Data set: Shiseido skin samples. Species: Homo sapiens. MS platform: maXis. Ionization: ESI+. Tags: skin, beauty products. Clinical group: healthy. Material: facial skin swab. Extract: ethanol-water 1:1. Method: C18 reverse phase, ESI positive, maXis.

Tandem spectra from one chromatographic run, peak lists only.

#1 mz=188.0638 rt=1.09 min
(121.9669,47)  (141.0968,90)  (143.9933,94)  (144.0826,29)  (147.9934,35)  (162.0050,100)  (165.9956,46)  (170.0603,59)  (177.0575,49)

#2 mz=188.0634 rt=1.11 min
(118.0614,23)  (143.9976,29)  (146.0601,100)  (160.0724,24)  (166.0000,22)  (170.1318,5)  (170.9683,22)

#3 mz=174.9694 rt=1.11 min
(106.9891,78)  (125.0006,69)  (143.0135,33)  (146.0424,100)  (156.9746,92)  (158.0095,52)  (159.9884,17)  (164.1135,16)

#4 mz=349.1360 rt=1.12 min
(212.9217,58)  (246.2927,15)  (297.9142,92)  (304.0893,49)  (312.9333,80)  (313.9362,70)  (314.8841,100)  (320.8929,44)  (330.9285,73)  (338.9715,51)  (347.0022,53)

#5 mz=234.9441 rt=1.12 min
(151.0871,60)  (152.8437,13)  (154.9643,54)  (192.9987,40)  (198.9289,100)  (201.0247,54)  (216.9451,66)  (222.8713,14)

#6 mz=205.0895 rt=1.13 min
(115.0591,2)  (132.0785,1)  (143.0787,1)  (144.0413,2)  (146.0626,6)  (147.0610,1)  (159.0908,4)  (170.0562,3)  (188.0701,100)  (188.1136,4)  (189.0718,13)

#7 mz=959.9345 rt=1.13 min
(279.1279,60)  (473.3102,20)  (479.0533,76)  (553.8899,55)  (609.2659,27)  (795.6393,90)  (807.7714,35)  (834.4210,58)  (890.6819,100)  (894.7540,83)  (957.9860,85)

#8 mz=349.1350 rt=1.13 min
(157.0835,38)  (210.0672,12)  (217.0199,40)  (224.8922,63)  (292.9612,33)  (303.1772,44)  (304.8683,28)  (308.9099,29)  (317.1228,100)  (326.9049,40)  (331.2216,20)  (334.8373,43)

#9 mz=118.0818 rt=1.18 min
(99.0516,100)  (100.0200,81)  (115.5010,100)

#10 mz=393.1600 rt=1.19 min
(167.0332,100)  (191.9670,54)  (207.1068,48)  (261.0495,58)  (324.9613,40)  (328.9758,33)  (356.8888,45)

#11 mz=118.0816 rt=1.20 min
(118.0856,100)

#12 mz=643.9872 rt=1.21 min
(228.0828,82)  (382.8526,100)  (431.7667,68)  (481.3141,23)  (520.7589,83)  (526.5074,23)

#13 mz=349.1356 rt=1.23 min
(202.0771,38)  (221.1190,51)  (259.9044,100)  (283.8947,92)  (302.9306,71)  (303.0825,52)  (304.1921,60)  (304.8820,42)  (306.8845,51)  (320.9223,30)  (330.3777,60)  (332.8884,77)  (333.0228,65)  (347.3127,37)

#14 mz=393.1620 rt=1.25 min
(209.0635,90)  (214.1019,73)  (262.0870,56)  (264.1786,53)  (287.0006,66)  (320.8983,77)  (336.2067,38)  (353.0571,49)  (354.1957,69)  (359.0622,77)  (366.3602,67)  (374.8743,100)  (376.7192,16)  (390.8951,50)

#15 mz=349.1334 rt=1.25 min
(137.0754,73)  (139.0565,100)  (192.0339,50)  (215.0168,67)  (235.0494,67)  (251.9319,73)  (289.8871,94)  (302.8773,67)  (302.9865,63)  (313.9404,50)  (317.1209,49)  (325.9011,53)  (329.0352,48)  (347.2907,68)

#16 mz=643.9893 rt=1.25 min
(339.0862,57)  (356.0852,45)  (391.8561,48)  (461.4200,76)  (513.2469,10)  (513.7327,10)  (531.8118,100)  (548.3738,80)  (557.4044,40)  (570.8254,35)  (586.9852,16)  (589.9201,72)

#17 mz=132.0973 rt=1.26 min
(86.0947,100)  (113.9620,13)  (132.0980,24)

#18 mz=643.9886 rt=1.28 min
(302.2820,16)  (341.0328,80)  (362.8110,48)  (384.7961,55)  (386.8978,100)  (393.7897,75)  (430.9082,75)  (484.0327,52)  (504.7751,19)  (567.8194,61)

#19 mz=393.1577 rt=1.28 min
(260.8614,91)  (304.9376,36)  (341.0592,39)  (359.8781,84)  (367.1013,28)  (371.8740,100)  (372.9089,58)  (382.3058,19)  (388.1960,69)  (390.9095,54)

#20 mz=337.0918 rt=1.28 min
(185.1175,80)  (190.1597,15)  (205.0964,100)  (210.7700,15)  (211.0920,46)  (277.1774,84)  (307.8932,55)  (308.9024,25)  (312.9314,33)  (317.9798,54)  (319.0018,30)  (335.2253,69)

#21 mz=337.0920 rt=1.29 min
(127.0538,42)  (176.9728,22)  (204.1346,74)  (205.0929,37)  (215.0122,57)  (215.0974,58)  (219.1177,50)  (245.0663,63)  (248.9821,42)  (274.8760,68)  (298.9018,21)  (308.9097,100)  (319.1607,65)  (335.1388,55)

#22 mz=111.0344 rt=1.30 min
(81.5234,4)  (83.3591,6)  (90.5235,42)  (99.5301,60)  (108.5338,100)

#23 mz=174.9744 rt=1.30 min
(114.0889,100)  (138.9633,40)  (156.9661,28)  (158.0060,33)  (164.9313,47)  (165.0301,72)

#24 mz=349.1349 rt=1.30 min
(115.0932,100)  (174.0234,46)  (211.1272,45)  (217.0807,71)  (235.0482,52)  (267.0291,82)  (291.8904,80)  (296.9160,50)  (313.1217,11)

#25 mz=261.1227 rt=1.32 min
(84.0450,56)  (151.0580,74)  (151.1182,84)  (172.0567,55)  (191.0550,79)  (198.0420,74)  (236.9479,66)  (239.0541,100)  (239.9285,35)  (243.1268,54)  (244.1192,25)  (244.9311,65)  (248.9337,20)

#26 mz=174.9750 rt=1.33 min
(114.0943,94)  (139.0062,45)  (143.0629,74)  (148.9758,82)  (156.9576,79)  (156.9687,71)  (157.0774,100)

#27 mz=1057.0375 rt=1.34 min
(136.0710,7)  (155.0812,8)  (460.9024,20)  (596.2220,8)  (625.7613,11)  (627.9293,8)  (707.2623,11)  (897.5998,12)  (923.0400,7)  (943.9958,100)  (944.9975,24)  (945.9831,14)  (953.7348,8)  (999.7133,8)

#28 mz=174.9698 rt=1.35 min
(119.0006,91)  (125.0054,90)  (146.0249,44)  (156.9630,100)  (165.0233,79)

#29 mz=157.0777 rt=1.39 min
(114.0875,87)  (133.9799,100)

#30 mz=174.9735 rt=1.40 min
(106.9912,59)  (115.0385,46)  (125.0012,74)  (136.0725,24)  (156.9742,19)  (156.9858,27)  (158.0037,100)

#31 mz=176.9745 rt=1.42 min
(136.0714,100)  (136.0973,56)  (141.9656,38)  (143.1104,59)  (157.9998,81)  (158.9686,69)  (159.9677,37)  (174.9652,27)

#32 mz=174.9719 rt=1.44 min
(106.9917,83)  (124.9991,13)  (129.9758,53)  (135.0946,90)  (139.9555,75)  (141.1212,38)  (144.9642,70)  (146.0281,31)  (156.9536,77)  (158.0018,100)

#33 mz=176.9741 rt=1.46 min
(89.0550,30)  (125.0016,40)  (125.0870,38)  (136.0733,100)  (141.9565,36)  (143.1103,62)  (146.9614,26)  (150.1377,9)  (157.9556,33)  (158.9566,26)  (159.9702,57)  (174.9789,29)

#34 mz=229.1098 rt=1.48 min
(113.0605,60)  (116.0695,97)  (118.0876,100)  (143.0248,31)  (183.1077,72)  (184.1239,52)  (192.9769,30)  (211.1064,52)

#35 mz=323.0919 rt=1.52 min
(123.0820,8)  (163.0319,7)  (207.0516,21)  (225.0636,5)  (233.0744,16)  (251.0806,12)  (277.0987,100)  (278.8941,6)  (281.1599,7)  (295.1039,24)  (295.1480,9)  (305.9832,7)  (306.1712,7)  (321.0894,6)

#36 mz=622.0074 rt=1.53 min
(180.9835,41)  (204.9622,39)  (206.9669,42)  (215.9089,44)  (227.9293,58)  (229.9300,44)  (254.9201,44)  (288.9288,49)  (290.9414,41)  (395.9650,49)  (413.9584,42)  (417.0133,62)  (477.7729,48)  (540.0098,100)

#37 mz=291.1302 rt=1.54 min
(101.0577,76)  (156.0587,76)  (161.0575,59)  (172.0129,16)  (205.0704,100)  (245.0874,46)  (256.8832,51)  (257.8904,96)

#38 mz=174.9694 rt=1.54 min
(106.9905,30)  (114.0907,39)  (125.0027,56)  (134.9805,58)  (142.1381,16)  (156.9680,100)  (157.9997,39)

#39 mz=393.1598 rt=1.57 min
(230.9485,67)  (251.0770,38)  (258.8764,36)  (277.1064,32)  (284.8698,40)  (300.9167,55)  (303.0957,49)  (328.8911,32)  (331.3921,52)  (336.8811,36)  (346.9334,45)  (356.8828,31)  (359.8931,42)  (361.1478,100)

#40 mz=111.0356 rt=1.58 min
(88.0212,19)  (88.5226,20)  (89.5009,8)  (90.5254,55)  (98.5086,42)  (99.5297,100)  (108.5354,33)

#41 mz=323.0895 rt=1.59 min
(189.0583,18)  (220.9068,17)  (224.9088,19)  (227.0678,13)  (233.0681,22)  (245.0181,20)  (251.0786,26)  (253.0839,17)  (259.0824,25)  (269.0927,22)  (277.0961,100)  (278.1079,18)  (295.1035,57)  (296.1194,18)

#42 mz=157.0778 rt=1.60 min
(106.9630,65)  (107.9608,87)  (120.0876,68)  (120.9760,72)  (123.0840,81)  (133.9769,100)  (139.0745,47)

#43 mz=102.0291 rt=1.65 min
(77.9515,5)  (84.9573,76)  (88.0191,25)  (91.0294,48)  (95.9569,5)  (97.0267,100)

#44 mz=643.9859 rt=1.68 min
(313.2089,100)  (428.8462,27)  (429.4291,17)  (429.8447,99)  (469.2166,97)  (480.8027,60)  (489.0280,42)  (500.8185,52)  (519.8230,62)  (526.3024,90)  (531.4789,32)  (560.2803,65)  (626.9477,72)

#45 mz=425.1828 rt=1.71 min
(101.0614,52)  (139.0340,47)  (236.0653,31)  (282.9784,35)  (289.1386,23)  (291.0902,100)  (292.0875,25)  (382.6801,49)  (383.1006,32)  (384.8487,43)  (390.3625,22)  (405.1470,26)  (422.2165,51)  (423.1756,77)

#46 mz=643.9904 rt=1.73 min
(139.0714,33)  (172.0340,42)  (315.0649,41)  (403.2371,100)  (408.8748,54)  (435.3124,36)  (442.8806,67)  (468.7906,40)  (473.2810,69)  (491.4893,90)  (497.9994,43)  (575.3264,31)  (583.8127,61)  (587.1328,71)

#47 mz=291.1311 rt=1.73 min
(107.0725,49)  (139.0463,69)  (150.0099,79)  (196.0399,55)  (197.9090,15)  (265.0915,46)  (271.8886,57)  (273.8963,100)

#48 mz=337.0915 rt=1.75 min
(97.0284,100)  (113.0361,54)  (182.8239,15)  (245.0660,38)  (256.8801,45)  (272.8877,51)  (284.8817,48)  (290.9018,57)  (293.9690,78)  (321.1064,46)  (330.8999,65)

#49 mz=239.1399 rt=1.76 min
(89.0585,67)  (108.0714,4)  (133.0838,100)  (133.1165,4)  (133.1257,5)  (134.0933,5)  (151.0936,14)  (153.0879,4)  (177.1118,39)  (178.1146,5)  (195.1225,16)  (198.9601,4)  (216.0013,6)  (220.2111,5)

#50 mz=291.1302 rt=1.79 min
(123.9524,13)  (200.9431,100)  (213.9222,99)  (250.9424,54)

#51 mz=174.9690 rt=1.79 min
(106.9933,45)  (114.0865,79)  (141.0496,93)  (154.0573,100)  (155.0627,10)  (156.9722,57)  (158.0025,87)

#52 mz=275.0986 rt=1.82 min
(117.0350,54)  (175.0394,11)  (203.0884,11)  (215.0568,51)  (216.9497,30)  (234.0067,34)  (234.9576,100)  (235.9509,49)  (248.0323,44)  (248.8258,41)  (257.2530,50)  (257.9681,30)  (266.9515,43)  (273.1644,86)

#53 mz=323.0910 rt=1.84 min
(145.0172,13)  (164.0275,6)  (207.0550,16)  (233.0693,18)  (251.0806,20)  (259.0722,7)  (265.0611,4)  (277.0940,100)  (277.1643,5)  (277.2725,4)  (278.0962,8)  (295.1046,13)  (296.1142,4)  (306.1438,7)

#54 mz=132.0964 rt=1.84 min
(86.0952,34)  (114.9585,25)  (132.0997,100)

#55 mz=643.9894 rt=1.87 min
(110.0671,55)  (197.0459,66)  (252.1983,50)  (360.0817,57)  (405.0352,54)  (421.9749,79)  (451.4813,20)  (457.0119,39)  (514.1901,30)  (552.7598,44)  (555.0237,19)  (608.8209,55)  (641.9027,100)

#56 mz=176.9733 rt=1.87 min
(105.0587,15)  (146.0644,15)  (157.9759,48)  (159.9686,100)

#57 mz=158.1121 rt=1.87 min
(95.0857,57)  (113.0625,57)  (133.9747,74)  (141.0928,100)  (141.9568,40)  (148.9694,58)

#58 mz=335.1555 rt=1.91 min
(175.0106,92)  (200.9482,52)  (205.1137,96)  (215.1421,75)  (217.8855,86)  (254.8703,100)  (275.0612,58)  (288.9702,83)  (293.0919,60)  (299.9009,62)  (318.8996,45)  (322.9265,95)  (330.3780,42)  (331.9080,60)

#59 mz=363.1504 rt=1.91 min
(86.0977,13)  (163.0729,59)  (223.0802,81)  (228.0794,15)  (272.1313,40)  (284.8828,50)  (294.9461,50)  (303.1412,59)  (308.9367,100)  (328.9007,76)  (331.7689,91)  (337.8986,69)

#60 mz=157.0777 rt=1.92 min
(95.0857,90)  (97.9898,69)  (123.0805,58)  (133.9759,100)  (137.9675,16)  (138.9900,97)  (139.0764,58)

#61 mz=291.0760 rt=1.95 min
(119.0493,7)  (123.0420,61)  (123.0962,8)  (139.0393,100)  (147.0431,6)  (152.0412,6)  (161.0576,12)  (162.0723,7)  (163.0322,6)  (165.0543,16)  (166.0572,16)  (169.0497,6)  (207.0642,23)  (273.9846,8)

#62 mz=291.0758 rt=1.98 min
(123.0469,16)  (124.0617,4)  (139.0380,100)  (140.0490,6)  (147.0423,11)  (153.0521,4)  (165.0552,15)  (169.0463,5)  (175.0391,4)  (179.0666,4)  (207.0661,19)  (225.0737,5)  (238.9128,5)  (247.0798,4)

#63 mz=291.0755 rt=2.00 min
(95.0846,7)  (123.0437,86)  (139.0393,100)  (140.0423,11)  (147.0420,18)  (165.0539,50)  (167.0562,6)  (169.0500,13)  (200.0642,8)  (203.9148,7)  (207.0644,18)  (270.9521,8)  (272.1042,8)  (281.9972,6)

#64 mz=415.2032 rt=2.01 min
(133.0844,34)  (171.0641,16)  (173.0691,23)  (185.0784,18)  (185.1030,15)  (186.0546,25)  (215.0912,100)  (229.1042,53)  (258.9099,18)  (259.1122,16)  (279.1425,17)  (321.1604,25)  (383.1929,75)  (384.1914,23)

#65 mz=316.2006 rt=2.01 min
(102.0902,12)  (131.0840,12)  (149.0582,13)  (159.0629,15)  (176.0932,36)  (216.1237,100)  (242.0577,14)  (246.9024,15)  (275.0598,15)  (297.0229,30)  (297.1880,15)  (298.1138,13)  (304.1676,12)  (306.9264,12)

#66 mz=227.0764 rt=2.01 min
(99.0441,38)  (100.0477,57)  (107.0523,100)  (115.0223,61)  (146.0383,64)  (175.0625,56)  (183.0275,91)  (189.0500,30)  (207.0505,61)  (209.9507,36)  (214.0790,86)  (216.9675,11)

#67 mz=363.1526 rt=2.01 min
(111.1131,60)  (123.0449,62)  (216.0958,70)  (218.0486,100)  (220.0975,94)  (221.0262,71)  (275.0408,98)  (276.0457,73)  (314.9684,82)  (328.8913,81)  (344.1110,58)  (351.0478,100)  (355.9933,87)  (361.2014,74)

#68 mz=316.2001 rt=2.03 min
(100.0441,65)  (216.1237,59)  (217.1240,17)  (225.0569,53)  (229.0143,38)  (251.1031,50)  (274.1146,37)  (278.0722,59)  (298.2007,100)

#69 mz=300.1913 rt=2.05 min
(89.0615,2)  (133.0843,11)  (133.1181,1)  (177.1126,7)  (195.1286,2)  (239.1507,2)  (254.0826,1)  (274.0993,2)  (283.1750,100)  (283.2577,1)  (284.1785,15)  (284.2125,2)  (285.1794,3)  (290.0557,1)

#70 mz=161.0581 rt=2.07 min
(84.9638,17)  (104.0322,22)  (115.0763,24)  (116.9966,19)  (117.0369,14)  (117.9604,12)  (126.0444,23)  (131.9657,29)  (139.0519,100)  (143.9956,45)  (145.0158,27)  (148.0533,19)  (150.9662,17)

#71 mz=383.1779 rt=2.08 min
(107.0743,30)  (133.0837,32)  (151.0945,64)  (153.0576,36)  (171.0623,57)  (185.0900,42)  (193.0566,26)  (197.0814,38)  (215.0900,100)  (217.1055,48)  (227.0949,30)  (229.1097,35)  (277.1272,62)  (318.0579,26)

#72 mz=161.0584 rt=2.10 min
(85.9611,9)  (97.9652,7)  (113.0286,11)  (117.0393,9)  (117.1411,8)  (126.0420,26)  (131.9782,7)  (139.0515,100)  (140.0523,10)  (143.9990,6)  (145.0103,7)  (148.0591,16)

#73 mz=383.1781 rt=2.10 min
(97.0265,25)  (99.0441,13)  (109.0260,17)  (141.0537,17)  (169.1084,15)  (171.0654,50)  (185.0869,14)  (186.0890,26)  (195.1240,17)  (215.0878,100)  (259.1153,89)  (260.1206,12)  (267.1339,13)  (287.0703,14)

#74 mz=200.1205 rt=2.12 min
(95.0825,8)  (112.1115,14)  (140.1060,2)  (153.9604,2)  (154.1222,100)  (155.1249,5)  (158.1172,3)  (172.1331,1)  (181.9867,2)  (182.1140,1)  (190.0450,3)

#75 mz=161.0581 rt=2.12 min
(84.9566,15)  (100.9882,12)  (102.9710,13)  (104.0340,29)  (117.0371,15)  (118.9992,10)  (120.9970,8)  (139.0522,100)  (141.9578,8)  (142.9582,9)  (143.9956,30)  (145.0151,6)  (148.0540,27)  (150.0544,17)

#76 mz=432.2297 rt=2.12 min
(133.0850,21)  (149.0784,22)  (153.0531,21)  (154.0585,17)  (171.0729,19)  (177.1105,18)  (195.1235,32)  (215.0880,40)  (227.0833,26)  (259.1184,100)  (321.1549,18)  (347.1614,17)  (366.1808,17)  (383.1917,98)

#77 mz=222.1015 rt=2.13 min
(95.0838,81)  (109.1032,62)  (123.1181,74)  (130.9892,49)  (183.0646,81)  (184.0713,49)  (191.0621,100)

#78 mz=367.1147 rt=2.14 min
(166.9277,3)  (189.0434,4)  (207.0525,11)  (233.0693,13)  (251.0758,4)  (259.0806,2)  (277.0939,19)  (278.0969,4)  (321.1218,100)  (321.1806,2)  (322.1248,14)  (322.2648,3)  (323.1171,4)  (367.1193,3)

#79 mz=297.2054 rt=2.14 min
(89.0592,15)  (123.0869,11)  (136.0722,10)  (141.0865,9)  (195.1181,9)  (234.1857,19)  (235.2012,24)  (249.0697,15)  (252.2166,10)  (262.1824,15)  (280.1890,100)  (281.1994,17)  (283.1776,45)  (283.2070,9)

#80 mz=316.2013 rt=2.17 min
(102.0891,100)  (124.1223,49)  (149.0643,30)  (150.0597,37)  (177.1098,43)  (213.9150,50)  (216.1211,30)  (255.0462,39)  (256.9268,60)  (264.0740,67)  (297.0308,40)  (298.8750,51)  (299.1221,40)  (314.2321,41)

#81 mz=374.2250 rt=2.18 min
(89.0599,11)  (133.0809,13)  (133.1006,12)  (177.1077,8)  (189.1150,10)  (195.1212,13)  (224.0762,9)  (251.1654,11)  (259.0583,9)  (285.1346,9)  (319.1935,14)  (354.0285,8)  (357.2090,100)  (358.2119,20)

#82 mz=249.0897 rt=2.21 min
(126.0555,67)  (163.0242,40)  (181.0360,44)  (189.0586,70)  (195.0753,42)  (202.0675,60)  (206.0793,35)  (211.0521,48)  (227.0847,90)  (230.9264,36)  (231.0501,53)  (233.0653,60)  (233.0905,100)  (235.0787,42)

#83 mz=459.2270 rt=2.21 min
(153.0543,47)  (177.1115,14)  (185.0784,49)  (195.1233,26)  (215.0902,100)  (229.1137,17)  (249.0953,20)  (259.1188,88)  (260.1218,24)  (273.1278,22)  (277.1246,15)  (303.1426,21)  (427.2160,91)  (429.2244,14)

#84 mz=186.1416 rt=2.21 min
(95.0864,100)  (96.0872,11)  (98.0681,11)  (123.0795,91)  (124.0816,7)  (126.9729,21)  (133.9812,15)  (139.0414,9)  (141.0531,14)  (141.0882,13)  (169.1192,28)  (170.1200,7)  (172.0630,12)  (176.9868,15)

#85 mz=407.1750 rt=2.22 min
(185.0887,35)  (198.0803,70)  (199.0828,56)  (240.9488,65)  (249.0984,58)  (345.1563,54)  (352.7883,24)  (365.0478,51)  (375.1592,100)  (376.1704,62)  (386.8802,39)  (388.8874,20)  (389.1389,42)  (392.2301,42)

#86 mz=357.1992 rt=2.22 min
(87.0475,41)  (89.0621,40)  (101.0557,59)  (101.0868,41)  (116.0695,41)  (133.0853,100)  (145.0768,27)  (166.0585,35)  (195.1404,30)  (233.1558,38)  (277.1263,28)  (301.0912,30)  (313.1478,28)  (339.2630,40)

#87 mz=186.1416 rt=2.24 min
(95.0845,100)  (96.0875,25)  (97.0317,27)  (121.0614,47)  (123.0795,83)  (154.0576,44)  (166.9524,32)  (167.0984,50)  (169.1216,64)  (170.1583,9)

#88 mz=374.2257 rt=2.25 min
(89.0647,5)  (133.0848,19)  (163.0920,6)  (169.0861,4)  (205.1228,4)  (207.1180,4)  (252.0403,5)  (257.9084,5)  (277.0491,4)  (298.0620,5)  (326.0660,4)  (357.2117,100)  (358.2109,22)  (359.2310,6)

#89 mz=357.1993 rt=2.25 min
(120.0786,41)  (133.0817,100)  (153.0544,37)  (157.0469,35)  (189.1144,67)  (195.1237,56)  (207.1218,57)  (215.1370,33)  (227.1338,33)  (239.1653,40)  (251.1533,39)  (266.9877,37)  (277.0667,33)  (295.1775,56)

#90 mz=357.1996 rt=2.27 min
(133.0843,100)  (134.0868,30)  (151.1137,15)  (159.0489,18)  (177.0564,21)  (179.0236,18)  (189.1099,33)  (191.0085,22)  (193.0600,18)  (195.1191,27)  (240.0283,21)  (251.1540,20)  (308.9117,17)  (313.1859,26)

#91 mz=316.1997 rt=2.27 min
(102.0882,69)  (166.0635,55)  (185.0819,62)  (194.0540,39)  (197.0812,39)  (209.0847,71)  (227.0925,72)  (249.1035,58)  (251.0863,53)  (263.0898,37)  (277.0821,44)  (281.0972,100)  (282.1010,39)  (291.0770,34)
